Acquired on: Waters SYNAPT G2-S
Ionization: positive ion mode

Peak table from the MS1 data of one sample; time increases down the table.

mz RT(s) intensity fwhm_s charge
1028.906 992 6.1e4 17 1
891.805 992 5.3e4 9 -
924.802 992 4.3e4 15 1
846.691 992 3.3e4 13 -
913.804 992 3.2e4 13 -
993.871 992 2.9e4 19 1
653.571 992 1.9e4 9 -
940.656 992 1.8e4 70 -
1049.836 992 1.6e4 19 1
848.770 995 5.0e6 11 1
900.801 995 1.7e6 11 1
853.725 995 4.2e5 13 1
869.699 995 2.7e5 13 1
879.741 995 2.6e5 13 1
905.756 995 1.8e5 13 1
575.503 995 1.3e5 13 1
921.727 995 1.2e5 13 1
931.792 995 1.2e5 9 1
822.877 995 9.2e4 7 1
601.519 995 6.3e4 11 1
313.274 995 5.6e4 45 1
947.765 995 4.1e4 13 -
872.706 995 2.9e4 13 -
759.722 995 2.3e4 13 1
898.718 995 1.6e4 11 -
874.786 997 2.4e6 11 1
895.714 997 1.3e5 13 1
369.352 997 7.2e4 19 -
339.290 997 3.4e4 47 1
577.591 997 1.7e4 15 -
810.755 999 3.7e6 11 1
537.488 999 2.8e5 13 1
815.710 999 2.5e5 11 1
831.684 999 1.8e5 11 1
836.892 999 9.1e4 8 1
836.771 1001 6.0e6 10 1
841.726 1001 5.0e5 10 1
857.699 1001 3.6e5 8 1
563.503 1001 2.0e5 12 1
982.702 1001 2.9e4 112 1
